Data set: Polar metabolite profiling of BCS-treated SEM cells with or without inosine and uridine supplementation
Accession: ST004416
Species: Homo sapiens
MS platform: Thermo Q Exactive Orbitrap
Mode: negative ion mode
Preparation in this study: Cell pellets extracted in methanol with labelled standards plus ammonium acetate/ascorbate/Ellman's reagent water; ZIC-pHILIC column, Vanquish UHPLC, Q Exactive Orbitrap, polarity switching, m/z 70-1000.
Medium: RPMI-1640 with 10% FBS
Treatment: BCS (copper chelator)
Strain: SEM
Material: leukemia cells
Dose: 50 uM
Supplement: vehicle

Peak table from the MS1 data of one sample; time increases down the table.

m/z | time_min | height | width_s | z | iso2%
199.992 | 5.27 | 6.7e5 | 15 | - | -
94.996 | 5.29 | 1.2e6 | 12 | - | -
137.106 | 5.29 | 6.0e5 | 6 | - | -
159.031 | 5.31 | 9.7e5 | 19 | - | -
197.738 | 5.31 | 4.8e5 | 15 | - | -
721.159 | 5.34 | 8.2e5 | 36 | - | -
294.993 | 5.34 | 6.7e5 | 16 | - | -
258.094 | 5.36 | 1.6e6 | 12 | - | -
595.982 | 5.36 | 1.3e6 | 36 | - | -
283.264 | 5.36 | 7.5e5 | 20 | - | -
141.021 | 5.42 | 1.4e6 | 20 | - | -
394.923 | 5.42 | 1.3e6 | 7 | - | -
197.992 | 5.42 | 4.8e5 | 5 | - | -
395.166 | 5.44 | 1.4e6 | 13 | - | -
94.981 | 5.44 | 7.0e5 | 14 | - | -
275.058 | 5.44 | 3.8e5 | 13 | - | -
377.053 | 5.46 | 1.6e6 | 21 | - | -
153.990 | 5.46 | 1.0e6 | 17 | - | -
394.747 | 5.46 | 9.8e5 | 7 | - | -
394.762 | 5.50 | 1.0e6 | 17 | - | -
154.997 | 5.50 | 5.9e5 | 10 | - | -
257.875 | 5.50 | 5.3e5 | 16 | - | -
242.177 | 5.50 | 5.0e5 | 24 | - | -
94.996 | 5.50 | 4.9e5 | 6 | - | -
735.175 | 5.50 | 4.2e5 | 24 | - | -
417.951 | 5.50 | 2.8e5 | 9 | - | -
106.997 | 5.54 | 7.1e5 | 7 | - | -
108.004 | 5.54 | 4.0e5 | 13 | - | -
372.958 | 5.54 | 3.9e5 | 22 | - | -
202.988 | 5.54 | 3.9e5 | 8 | - | -
154.982 | 5.54 | 3.5e5 | 31 | - | -
378.970 | 5.56 | 4.7e5 | 46 | - | -
390.049 | 5.56 | 3.1e5 | 17 | - | -
76.748 | 5.58 | 2.8e5 | 5 | - | -
394.923 | 5.60 | 1.1e6 | 13 | - | -
208.987 | 5.60 | 6.2e5 | 25 | - | -
101.025 | 5.61 | 1.1e6 | 27 | - | -
277.990 | 5.61 | 5.2e5 | 25 | - | -
73.029 | 5.61 | 3.0e5 | 25 | - | -
118.016 | 5.61 | 2.3e5 | 23 | - | -
83.014 | 5.63 | 1.4e6 | 27 | - | -
373.022 | 5.63 | 8.2e5 | 52 | - | -
87.009 | 5.63 | 7.8e5 | 15 | - | -
393.037 | 5.63 | 6.2e5 | 8 | - | -
113.993 | 5.63 | 5.2e5 | 7 | - | -
428.933 | 5.63 | 4.3e5 | 24 | - | -
154.016 | 5.65 | 1.1e6 | 51 | - | -
263.041 | 5.65 | 6.7e5 | 14 | - | -
142.016 | 5.65 | 4.8e5 | 24 | - | -
641.945 | 5.65 | 4.4e5 | 10 | - | -
131.025 | 5.65 | 3.0e5 | 16 | - | -
71.014 | 5.67 | 1.0e6 | 29 | - | -
348.029 | 5.67 | 4.0e5 | 15 | - | -
760.968 | 5.69 | 4.2e5 | 28 | - | -
189.005 | 5.69 | 2.5e5 | 37 | - | -
199.992 | 5.69 | 1.9e5 | 6 | - | -
226.997 | 5.71 | 1.3e6 | 37 | - | -
110.026 | 5.71 | 3.4e5 | 38 | - | -
365.037 | 5.73 | 6.1e5 | 16 | - | -
394.884 | 5.73 | 4.3e5 | 15 | - | -
395.052 | 5.73 | 4.0e5 | 15 | - | -
210.984 | 5.73 | 1.8e5 | 13 | - | -
228.994 | 5.75 | 4.4e5 | 21 | - | -
191.040 | 5.75 | 3.9e5 | 27 | - | -
372.026 | 5.75 | 3.5e5 | 10 | - | -
596.977 | 5.75 | 3.1e5 | 24 | - | -
406.992 | 5.75 | 2.0e5 | 12 | - | -
326.188 | 5.77 | 2.1e5 | 6 | - | -
139.024 | 5.77 | 1.9e5 | 9 | - | -
106.996 | 5.79 | 3.4e5 | 9 | - | -
297.153 | 5.79 | 2.4e5 | 24 | - | -
258.976 | 5.79 | 2.4e5 | 9 | - | -
151.995 | 5.79 | 1.8e5 | 14 | - | -
137.106 | 5.81 | 3.3e5 | 8 | - | -
395.755 | 5.81 | 2.6e5 | 21 | - | -
226.013 | 5.81 | 2.6e5 | 8 | - | -
257.870 | 5.81 | 2.3e5 | 8 | - | -
115.022 | 5.81 | 1.5e5 | 21 | - | -
814.921 | 5.85 | 8.8e5 | 57 | - | -
122.087 | 5.85 | 7.7e5 | 30 | - | -
605.002 | 5.85 | 3.0e5 | 23 | - | -
641.945 | 5.85 | 2.0e5 | 13 | - | -
428.933 | 5.87 | 3.7e5 | 7 | - | -
422.997 | 5.87 | 2.9e5 | 27 | - | -
396.175 | 5.87 | 2.2e5 | 14 | - | -
187.043 | 5.88 | 1.3e6 | 6 | - | -
116.073 | 5.88 | 1.2e6 | 22 | - | -
87.009 | 5.88 | 1.2e6 | 16 | - | -
427.054 | 5.88 | 8.5e5 | 9 | - | -
363.997 | 5.88 | 7.7e5 | 44 | - | -
364.052 | 5.88 | 7.6e5 | 5 | - | -
407.028 | 5.88 | 7.2e5 | 23 | - | -
425.003 | 5.88 | 5.8e5 | 21 | - | -
258.090 | 5.88 | 5.0e5 | 9 | - | -
306.051 | 5.88 | 4.8e5 | 10 | - | -
281.051 | 5.88 | 4.6e5 | 8 | - | -
408.059 | 5.88 | 4.5e5 | 12 | - | -
88.988 | 5.88 | 4.3e5 | 21 | - | -
395.045 | 5.88 | 3.9e5 | 9 | - | -
106.997 | 5.88 | 3.5e5 | 7 | - | -
